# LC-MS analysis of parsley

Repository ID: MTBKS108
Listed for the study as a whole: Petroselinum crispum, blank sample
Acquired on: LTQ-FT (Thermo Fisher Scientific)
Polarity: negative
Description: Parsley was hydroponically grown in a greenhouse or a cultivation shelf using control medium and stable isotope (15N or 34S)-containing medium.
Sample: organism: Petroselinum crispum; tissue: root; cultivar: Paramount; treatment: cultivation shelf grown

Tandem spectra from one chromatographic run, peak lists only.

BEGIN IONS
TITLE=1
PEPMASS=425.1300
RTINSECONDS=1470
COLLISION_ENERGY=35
365.182 100
383.247 86
321.273 20
156.889 8
340.296 3
END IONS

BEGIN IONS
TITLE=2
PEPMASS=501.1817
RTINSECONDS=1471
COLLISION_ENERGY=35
457.153 100
423.171 79
483.066 56
455.304 24
348.202 24
391.184 23
435.164 12
161.009 12
417.101 12
339.278 11
219.038 9
471.576 7
285.178 7
372.226 6
END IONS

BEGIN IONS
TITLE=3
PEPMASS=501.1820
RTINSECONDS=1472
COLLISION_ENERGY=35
457.182 100
423.274 92
339.223 31
455.185 31
391.194 26
483.211 24
435.013 12
372.167 11
348.266 10
237.268 6
285.248 6
377.065 5
439.219 5
218.961 5
END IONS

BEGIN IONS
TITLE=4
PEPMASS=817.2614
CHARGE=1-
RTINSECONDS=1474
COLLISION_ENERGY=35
478.101 100
799.961 65
672.036 35
772.080 25
648.605 11
703.577 10
415.161 8
END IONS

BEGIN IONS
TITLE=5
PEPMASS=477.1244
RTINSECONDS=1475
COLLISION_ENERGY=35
337.135 100
277.044 49
459.268 45
319.142 33
216.999 32
417.191 29
174.925 23
301.150 20
287.189 18
156.896 14
427.163 14
441.271 11
200.971 10
160.855 9
END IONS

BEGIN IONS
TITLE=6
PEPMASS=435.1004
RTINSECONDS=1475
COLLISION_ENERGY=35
369.245 100
357.226 33
401.223 33
323.252 12
417.153 8
389.108 5
351.089 5
325.265 3
272.118 3
END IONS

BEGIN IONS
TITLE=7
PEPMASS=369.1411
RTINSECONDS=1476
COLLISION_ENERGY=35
240.071 100
351.204 33
325.133 32
307.144 12
323.165 7
197.092 7
171.096 5
152.903 4
196.144 4
221.991 3
END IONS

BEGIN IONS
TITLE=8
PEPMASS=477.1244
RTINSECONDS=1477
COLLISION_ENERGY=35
337.177 100
459.263 44
277.077 36
417.144 23
319.156 21
174.945 20
301.064 19
217.136 18
287.186 13
427.156 12
156.977 12
160.914 12
445.238 8
181.065 7
END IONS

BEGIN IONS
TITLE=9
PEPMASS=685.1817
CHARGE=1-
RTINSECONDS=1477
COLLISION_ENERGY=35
667.159 100
521.264 17
581.318 15
625.257 10
539.182 8
363.049 5
345.069 4
321.238 4
589.139 3
END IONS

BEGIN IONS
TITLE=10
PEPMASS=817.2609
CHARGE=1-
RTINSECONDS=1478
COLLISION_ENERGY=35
558.188 100
785.870 50
800.026 37
557.228 25
477.370 20
306.195 19
796.500 16
676.121 12
774.476 9
END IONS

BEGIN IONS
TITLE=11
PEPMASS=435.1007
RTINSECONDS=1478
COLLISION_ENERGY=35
369.179 100
401.141 34
357.227 32
417.120 9
323.199 9
325.287 6
351.325 5
END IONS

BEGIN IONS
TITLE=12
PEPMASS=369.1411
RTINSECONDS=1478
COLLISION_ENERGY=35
240.137 100
351.256 41
325.237 38
197.118 10
323.211 9
307.197 9
171.155 8
127.955 4
153.109 3
END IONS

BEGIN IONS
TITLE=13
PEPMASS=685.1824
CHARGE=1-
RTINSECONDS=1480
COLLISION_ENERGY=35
667.278 100
521.225 21
581.328 15
625.226 10
303.087 10
321.156 7
345.087 6
539.074 6
589.297 3
217.075 3
END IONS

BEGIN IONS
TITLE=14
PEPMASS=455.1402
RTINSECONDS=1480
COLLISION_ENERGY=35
339.193 100
409.221 61
411.204 17
437.165 8
438.404 8
241.039 6
275.317 5
282.278 4
407.707 4
END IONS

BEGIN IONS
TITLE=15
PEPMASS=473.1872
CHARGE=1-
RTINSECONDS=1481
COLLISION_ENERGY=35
455.166 100
439.096 59
427.147 38
452.910 15
412.944 13
339.944 13
383.353 11
156.967 11
395.246 11
133.067 9
436.488 8
351.348 7
300.196 7
302.348 6
END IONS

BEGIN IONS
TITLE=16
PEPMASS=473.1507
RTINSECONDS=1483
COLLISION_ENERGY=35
455.411 100
427.167 34
341.209 31
324.270 29
452.926 26
257.110 16
407.101 13
327.137 12
133.044 10
268.273 9
414.974 8
382.984 7
429.312 6
302.027 6
END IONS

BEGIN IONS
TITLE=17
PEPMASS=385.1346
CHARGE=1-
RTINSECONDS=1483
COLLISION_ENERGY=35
341.177 100
340.229 5
339.198 5
END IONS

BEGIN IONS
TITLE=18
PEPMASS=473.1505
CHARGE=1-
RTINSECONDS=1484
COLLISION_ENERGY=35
455.104 100
439.345 38
453.428 29
341.201 20
132.861 20
386.388 16
239.111 16
339.303 16
443.009 14
316.965 14
268.945 13
243.148 11
358.248 11
401.318 9
END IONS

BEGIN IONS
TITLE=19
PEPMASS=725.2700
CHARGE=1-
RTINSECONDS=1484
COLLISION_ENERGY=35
705.384 100
707.417 51
592.028 44
578.976 38
533.234 37
531.947 35
384.988 29
486.810 24
516.467 19
501.110 19
517.071 17
246.946 17
588.996 16
539.235 16
END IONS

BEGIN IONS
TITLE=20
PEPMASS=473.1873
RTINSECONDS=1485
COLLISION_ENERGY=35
455.238 100
453.159 54
381.142 28
439.152 23
427.190 21
133.019 17
437.396 13
421.060 10
401.169 10
324.940 9
341.292 9
340.301 8
300.097 6
175.032 6
END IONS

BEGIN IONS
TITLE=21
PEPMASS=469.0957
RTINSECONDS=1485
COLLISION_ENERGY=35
339.153 100
384.963 95
423.055 86
340.215 38
206.790 9
369.345 9
376.195 5
425.091 5
379.219 5
337.263 5
408.686 4
END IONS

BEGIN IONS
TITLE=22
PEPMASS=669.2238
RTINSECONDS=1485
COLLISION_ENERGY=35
329.191 100
END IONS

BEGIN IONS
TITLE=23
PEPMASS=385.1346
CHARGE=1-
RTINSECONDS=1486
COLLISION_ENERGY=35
339.195 100
END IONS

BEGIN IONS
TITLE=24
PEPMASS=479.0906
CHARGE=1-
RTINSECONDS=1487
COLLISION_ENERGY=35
435.152 100
413.182 71
369.218 67
401.204 25
357.241 25
461.182 23
284.145 13
417.204 9
350.196 9
197.024 9
351.259 6
325.265 6
231.057 5
395.262 5
END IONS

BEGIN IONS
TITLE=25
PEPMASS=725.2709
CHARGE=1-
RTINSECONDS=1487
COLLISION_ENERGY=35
705.407 100
704.688 27
663.278 8
385.150 7
445.221 7
509.318 6
384.321 5
593.320 4
382.066 3
306.071 3
END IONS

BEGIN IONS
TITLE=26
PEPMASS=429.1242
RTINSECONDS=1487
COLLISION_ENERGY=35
383.304 100
339.254 66
296.937 41
314.329 14
131.113 10
340.140 10
249.047 9
221.001 6
322.266 6
392.364 4
385.334 3
410.466 3
END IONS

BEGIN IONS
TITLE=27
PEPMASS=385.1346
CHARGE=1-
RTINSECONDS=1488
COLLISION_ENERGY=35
339.171 100
END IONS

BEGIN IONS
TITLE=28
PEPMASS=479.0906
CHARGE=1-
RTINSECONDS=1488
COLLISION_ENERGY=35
435.218 100
413.310 69
369.215 64
401.148 27
357.198 21
461.191 17
196.986 9
284.171 9
350.051 9
395.181 8
231.119 7
325.212 6
417.264 5
323.172 5
END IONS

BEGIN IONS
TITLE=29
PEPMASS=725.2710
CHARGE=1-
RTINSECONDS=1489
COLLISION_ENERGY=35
706.246 100
479.246 78
705.352 64
384.292 31
640.642 30
663.494 29
555.171 28
385.299 23
594.583 22
277.116 16
511.364 15
570.368 13
708.325 13
430.036 11
END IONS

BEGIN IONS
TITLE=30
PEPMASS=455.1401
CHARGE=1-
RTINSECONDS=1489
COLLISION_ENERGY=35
341.286 100
339.297 30
439.220 26
328.239 15
423.299 10
305.121 9
399.481 8
359.245 7
439.914 5
248.976 4
326.333 3
END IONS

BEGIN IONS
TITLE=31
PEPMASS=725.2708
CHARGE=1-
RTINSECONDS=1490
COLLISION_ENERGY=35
705.499 100
706.463 87
404.054 27
385.436 22
446.290 20
708.535 14
518.287 13
419.464 13
696.302 12
447.659 12
594.210 8
339.273 6
487.144 5
476.140 4
END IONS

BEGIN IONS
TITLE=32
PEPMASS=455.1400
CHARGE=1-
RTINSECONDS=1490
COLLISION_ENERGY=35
341.163 100
340.330 81
339.152 61
164.074 37
381.429 26
395.334 25
439.309 24
342.404 14
328.146 7
213.876 7
261.265 5
END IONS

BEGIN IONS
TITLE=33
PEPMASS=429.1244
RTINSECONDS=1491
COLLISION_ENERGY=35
383.164 100
297.057 81
339.298 81
411.197 29
392.167 17
254.179 10
314.117 8
385.430 6
233.080 5
241.959 3
END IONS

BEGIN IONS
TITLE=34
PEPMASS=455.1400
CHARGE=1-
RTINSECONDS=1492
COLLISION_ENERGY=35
340.254 100
339.085 89
341.264 28
305.103 11
306.207 6
334.200 5
364.119 5
438.121 4
412.035 3
390.277 3
END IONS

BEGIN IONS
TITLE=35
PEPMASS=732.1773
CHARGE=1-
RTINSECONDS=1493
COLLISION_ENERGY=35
600.222 100
524.166 8
468.282 6
392.062 4
466.241 3
END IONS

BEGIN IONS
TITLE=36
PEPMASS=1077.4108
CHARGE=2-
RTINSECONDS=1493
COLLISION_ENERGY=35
1003.390 100
END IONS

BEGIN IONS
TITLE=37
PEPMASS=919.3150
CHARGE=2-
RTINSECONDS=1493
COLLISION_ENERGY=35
875.197 100
1161.312 82
END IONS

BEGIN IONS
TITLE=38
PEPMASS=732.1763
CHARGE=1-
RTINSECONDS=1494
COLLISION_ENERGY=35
600.217 100
524.105 7
468.272 6
392.096 5
466.155 4
494.274 3
642.217 3
END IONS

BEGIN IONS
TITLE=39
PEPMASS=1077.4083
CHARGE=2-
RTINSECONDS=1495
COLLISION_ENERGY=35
1059.540 100
1430.464 93
763.080 45
533.269 45
1047.651 17
END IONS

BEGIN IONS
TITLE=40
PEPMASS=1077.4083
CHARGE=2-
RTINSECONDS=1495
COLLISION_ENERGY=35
481.561 100
735.935 56
1033.311 42
798.571 40
END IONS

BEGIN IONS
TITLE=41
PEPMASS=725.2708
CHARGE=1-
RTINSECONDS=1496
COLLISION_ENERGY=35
387.127 100
596.296 31
224.999 8
706.246 7
576.256 7
448.165 6
639.180 5
496.870 5
506.018 5
420.108 5
446.400 5
595.206 5
634.235 4
594.419 4
END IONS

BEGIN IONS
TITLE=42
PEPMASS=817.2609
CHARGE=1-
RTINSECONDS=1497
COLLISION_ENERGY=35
477.255 100
705.445 29
319.679 27
697.153 27
743.626 18
799.663 14
403.141 9
596.198 6
706.885 6
737.344 4
END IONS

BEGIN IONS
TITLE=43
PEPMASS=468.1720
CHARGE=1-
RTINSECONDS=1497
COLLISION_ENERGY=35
339.201 100
440.055 3
295.329 3
END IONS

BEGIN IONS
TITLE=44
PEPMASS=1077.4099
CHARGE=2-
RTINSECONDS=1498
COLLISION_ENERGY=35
737.463 100
END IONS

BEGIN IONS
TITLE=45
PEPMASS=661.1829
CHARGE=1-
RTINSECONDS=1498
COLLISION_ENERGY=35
629.307 100
471.310 72
585.266 44
643.328 30
513.278 24
567.246 16
601.322 13
619.410 12
453.310 9
411.350 8
495.193 7
381.230 4
435.277 3
525.343 3
END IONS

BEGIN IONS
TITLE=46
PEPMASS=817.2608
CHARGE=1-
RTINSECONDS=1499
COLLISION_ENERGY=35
477.139 100
641.483 24
600.135 21
787.363 17
609.295 14
755.330 12
795.394 10
552.288 10
END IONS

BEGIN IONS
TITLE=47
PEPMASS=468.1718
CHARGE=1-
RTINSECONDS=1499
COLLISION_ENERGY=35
339.221 100
381.087 8
305.996 7
364.282 6
394.135 6
439.161 5
END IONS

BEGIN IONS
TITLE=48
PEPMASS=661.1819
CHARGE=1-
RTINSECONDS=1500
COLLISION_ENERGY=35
629.276 100
471.318 60
585.242 42
643.343 27
513.228 17
567.216 12
601.270 12
619.355 11
453.168 7
411.280 6
495.339 6
435.211 4
611.403 4
END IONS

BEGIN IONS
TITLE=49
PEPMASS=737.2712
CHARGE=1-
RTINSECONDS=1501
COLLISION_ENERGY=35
397.257 100
END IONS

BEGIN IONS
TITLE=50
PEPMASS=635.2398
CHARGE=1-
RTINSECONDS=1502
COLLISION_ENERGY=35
295.091 100
537.259 3
END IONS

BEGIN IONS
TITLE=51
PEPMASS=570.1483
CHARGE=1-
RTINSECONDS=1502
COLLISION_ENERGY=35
230.021 100
552.234 23
375.218 6
486.370 5
488.463 5
525.233 4
221.280 4
362.155 4
452.177 3
166.900 3
537.060 3
393.228 3
454.510 3
END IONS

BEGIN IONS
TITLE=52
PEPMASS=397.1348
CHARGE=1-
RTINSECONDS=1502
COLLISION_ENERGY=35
379.205 100
321.180 65
337.207 61
221.110 55
335.202 26
353.281 23
112.958 22
156.911 21
365.212 17
175.089 16
160.968 10
129.148 9
158.936 9
189.026 8
END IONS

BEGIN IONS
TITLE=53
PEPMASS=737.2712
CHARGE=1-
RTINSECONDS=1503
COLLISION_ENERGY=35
398.350 100
397.258 51
658.418 37
532.211 31
646.253 13
378.175 10
427.953 10
617.294 7
278.176 6
576.411 6
600.894 6
648.243 5
442.374 4
572.294 3
END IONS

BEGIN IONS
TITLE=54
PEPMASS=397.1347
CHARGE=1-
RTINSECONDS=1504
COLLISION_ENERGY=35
379.111 100
221.155 80
321.146 69
337.108 64
174.925 52
112.942 31
365.231 30
157.021 22
335.344 21
353.282 17
207.096 15
279.167 15
361.182 14
160.990 12
END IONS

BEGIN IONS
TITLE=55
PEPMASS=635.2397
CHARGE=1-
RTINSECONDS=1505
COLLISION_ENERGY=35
295.086 100
296.163 51
494.392 18
601.525 12
326.325 11
490.267 11
538.582 11
590.370 11
558.396 10
433.098 10
618.519 8
548.165 8
592.490 6
308.231 6
END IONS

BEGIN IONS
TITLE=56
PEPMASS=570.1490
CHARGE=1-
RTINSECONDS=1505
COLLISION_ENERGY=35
229.959 100
552.118 18
551.342 15
526.231 10
411.446 8
450.069 7
455.320 6
286.250 5
466.140 5
211.855 4
550.251 4
486.453 4
504.456 4
339.701 4
END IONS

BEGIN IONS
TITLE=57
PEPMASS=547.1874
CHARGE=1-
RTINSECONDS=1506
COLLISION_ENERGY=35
501.167 100
455.368 45
529.307 23
445.206 5
365.160 3
END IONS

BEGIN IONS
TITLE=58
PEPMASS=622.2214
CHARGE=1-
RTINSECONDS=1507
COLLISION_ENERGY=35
282.211 100
END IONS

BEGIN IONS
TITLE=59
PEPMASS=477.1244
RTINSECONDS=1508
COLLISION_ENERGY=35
337.154 100
277.093 39
319.178 32
459.324 28
217.041 23
156.973 21
175.028 15
301.054 14
417.076 13
287.020 12
445.256 8
259.187 8
458.429 7
139.023 7
END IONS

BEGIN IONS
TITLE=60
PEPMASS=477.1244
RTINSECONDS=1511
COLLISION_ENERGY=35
337.109 100
277.056 41
319.067 26
459.166 22
300.996 18
217.073 17
157.013 14
417.331 11
275.137 11
174.811 11
287.062 11
160.957 10
259.160 7
427.287 6
END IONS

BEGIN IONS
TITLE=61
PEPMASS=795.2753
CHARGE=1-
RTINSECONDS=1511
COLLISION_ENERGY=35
397.189 100
545.504 4
END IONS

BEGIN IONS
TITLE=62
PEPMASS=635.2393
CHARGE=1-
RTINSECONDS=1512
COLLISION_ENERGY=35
618.436 100
296.177 77
295.357 74
538.243 34
592.249 27
575.277 21
604.989 18
621.358 16
449.999 16
461.453 15
540.284 15
522.355 13
552.263 12
544.171 12
END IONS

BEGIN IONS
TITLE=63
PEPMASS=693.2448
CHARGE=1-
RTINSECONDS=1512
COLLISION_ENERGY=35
397.343 100
589.468 15
635.247 12
675.242 10
295.253 4
656.987 4
501.404 3
END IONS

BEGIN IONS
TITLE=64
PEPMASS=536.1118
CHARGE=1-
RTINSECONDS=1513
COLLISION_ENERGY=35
470.196 100
518.251 100
502.273 63
452.171 38
373.186 37
407.103 29
341.267 26
484.149 26
254.150 19
383.113 15
323.273 10
426.383 8
435.153 7
500.132 7
END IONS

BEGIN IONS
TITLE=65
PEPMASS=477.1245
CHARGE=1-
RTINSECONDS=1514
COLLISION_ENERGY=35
337.119 100
277.023 50
319.191 36
459.131 26
217.080 21
157.041 20
301.209 19
175.021 16
287.181 13
338.182 12
278.139 9
259.070 8
417.219 7
460.201 7
END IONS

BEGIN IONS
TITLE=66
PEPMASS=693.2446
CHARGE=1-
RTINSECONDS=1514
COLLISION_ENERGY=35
397.290 100
386.343 4
398.317 4
309.288 3
675.020 3
295.152 3
END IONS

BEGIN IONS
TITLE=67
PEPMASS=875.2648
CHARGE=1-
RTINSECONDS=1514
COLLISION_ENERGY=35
477.316 100
397.199 64
836.274 25
857.529 19
536.447 13
535.146 10
844.577 10
758.234 8
698.455 6
467.487 6
704.894 5
664.497 5
END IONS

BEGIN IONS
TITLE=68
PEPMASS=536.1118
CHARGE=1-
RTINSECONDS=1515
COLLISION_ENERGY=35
470.315 100
518.164 97
502.281 57
452.275 37
373.241 34
341.189 28
484.240 27
407.180 24
383.257 17
254.166 17
323.253 15
435.205 13
461.244 8
197.140 8
END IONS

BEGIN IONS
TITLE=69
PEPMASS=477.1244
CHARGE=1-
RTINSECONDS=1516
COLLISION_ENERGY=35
337.201 100
277.083 58
459.299 31
319.167 31
217.030 26
156.984 18
301.173 12
175.022 12
417.234 9
287.040 9
259.111 8
415.344 8
161.008 8
338.156 7
END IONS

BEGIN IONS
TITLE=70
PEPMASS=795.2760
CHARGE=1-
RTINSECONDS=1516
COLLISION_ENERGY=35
397.311 100
398.311 99
778.436 7
751.649 7
759.891 6
677.326 4
END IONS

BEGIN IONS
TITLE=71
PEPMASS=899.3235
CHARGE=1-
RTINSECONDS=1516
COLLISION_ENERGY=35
397.177 100
501.189 9
723.357 5
855.752 4
466.243 4
677.367 4
END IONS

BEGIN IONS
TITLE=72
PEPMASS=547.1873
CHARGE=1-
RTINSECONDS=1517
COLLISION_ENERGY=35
502.350 100
501.602 17
530.314 11
419.317 11
421.152 4
500.167 4
469.213 3
531.655 3
END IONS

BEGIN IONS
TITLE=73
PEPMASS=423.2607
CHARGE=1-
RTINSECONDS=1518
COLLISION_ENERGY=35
308.083 100
405.073 53
261.270 44
333.227 34
211.203 25
273.088 19
377.055 18
327.319 11
379.322 9
351.225 8
403.176 7
366.919 7
365.115 5
250.104 5
END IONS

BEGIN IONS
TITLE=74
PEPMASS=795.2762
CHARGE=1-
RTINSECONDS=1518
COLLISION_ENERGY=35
397.253 100
398.229 61
707.005 13
739.569 6
751.340 4
END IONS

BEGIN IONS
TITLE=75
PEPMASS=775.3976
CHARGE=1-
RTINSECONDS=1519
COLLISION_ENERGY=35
502.429 100
757.227 91
738.957 67
709.129 54
731.821 37
231.200 37
599.226 34
635.390 34
468.175 33
441.237 28
614.998 27
689.368 21
643.325 18
357.159 18
END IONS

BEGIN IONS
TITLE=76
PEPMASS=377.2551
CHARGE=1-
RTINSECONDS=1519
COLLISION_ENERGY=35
362.326 100
361.284 37
304.302 5
END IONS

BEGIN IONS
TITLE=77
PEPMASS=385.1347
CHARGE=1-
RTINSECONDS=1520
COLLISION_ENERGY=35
339.155 100
END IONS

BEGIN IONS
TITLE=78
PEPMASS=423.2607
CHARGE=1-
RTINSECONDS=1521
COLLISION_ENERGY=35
308.212 100
405.231 79
211.131 75
377.285 55
273.032 53
379.346 48
246.796 32
406.391 29
339.244 27
395.181 22
261.010 18
172.903 17
327.204 15
380.248 12
END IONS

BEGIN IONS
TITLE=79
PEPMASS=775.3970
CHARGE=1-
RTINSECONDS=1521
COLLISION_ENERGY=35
753.599 100
759.824 62
397.386 57
752.908 41
647.477 32
644.742 29
731.690 18
540.013 11
757.435 11
451.104 8
755.465 5
END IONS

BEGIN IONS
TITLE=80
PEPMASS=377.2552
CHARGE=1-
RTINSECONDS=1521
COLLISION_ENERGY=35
362.326 100
361.354 31
304.322 5
END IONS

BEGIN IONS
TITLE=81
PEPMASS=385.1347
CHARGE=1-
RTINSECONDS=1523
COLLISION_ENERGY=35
339.167 100
END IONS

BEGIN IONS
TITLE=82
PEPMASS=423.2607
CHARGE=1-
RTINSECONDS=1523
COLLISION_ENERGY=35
339.313 100
364.238 13
176.050 10
406.165 9
336.037 8
407.100 8
308.239 7
380.293 6
404.226 6
242.127 5
211.237 5
360.980 4
378.110 4
405.040 3
END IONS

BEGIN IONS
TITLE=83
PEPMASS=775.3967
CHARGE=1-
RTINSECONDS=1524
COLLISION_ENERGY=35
637.369 100
689.228 67
601.419 52
758.242 46
600.252 42
732.417 39
730.454 38
526.391 33
510.261 32
381.340 25
END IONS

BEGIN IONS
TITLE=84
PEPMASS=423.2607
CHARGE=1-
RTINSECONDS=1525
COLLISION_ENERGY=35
339.130 100
364.289 86
211.106 58
308.238 47
309.311 46
377.965 41
158.993 25
293.041 18
336.890 17
262.960 16
193.083 16
351.758 13
323.870 10
326.285 10
END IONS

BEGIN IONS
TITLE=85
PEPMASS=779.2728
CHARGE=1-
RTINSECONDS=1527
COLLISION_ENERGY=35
397.194 100
381.248 10
756.595 9
439.028 7
735.403 5
407.366 3
678.211 3
END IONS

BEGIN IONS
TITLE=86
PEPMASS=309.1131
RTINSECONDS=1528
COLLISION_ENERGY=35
217.067 100
146.115 57
245.138 56
243.179 27
263.150 16
273.128 9
112.928 6
291.225 5
142.981 5
114.926 5
179.153 3
146.986 3
END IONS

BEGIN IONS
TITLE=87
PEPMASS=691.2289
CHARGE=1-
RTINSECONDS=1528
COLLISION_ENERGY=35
673.001 100
408.453 77
397.163 76
629.424 67
613.317 52
583.679 36
593.181 34
292.951 29
594.799 29
486.305 26
434.963 22
538.473 21
671.839 19
325.306 14
END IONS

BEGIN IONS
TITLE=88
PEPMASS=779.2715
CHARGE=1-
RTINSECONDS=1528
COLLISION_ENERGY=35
397.258 100
381.234 22
652.097 12
695.577 6
611.288 5
761.924 4
363.414 4
401.855 4
304.195 4
END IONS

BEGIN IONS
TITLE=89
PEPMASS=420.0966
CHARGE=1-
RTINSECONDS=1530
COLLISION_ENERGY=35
333.109 100
258.067 4
END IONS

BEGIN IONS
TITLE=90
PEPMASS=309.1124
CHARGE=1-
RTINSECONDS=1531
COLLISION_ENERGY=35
217.164 100
145.997 74
245.192 47
243.281 21
263.118 17
143.084 5
147.113 4
291.050 4
128.946 4
178.871 3
239.115 3
273.171 3
END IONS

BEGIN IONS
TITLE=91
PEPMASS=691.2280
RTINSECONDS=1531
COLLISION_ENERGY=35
673.371 100
397.264 81
590.669 26
310.203 20
538.088 17
631.904 15
455.137 15
491.367 13
471.132 12
237.254 12
323.899 12
293.306 12
654.132 11
418.423 11
END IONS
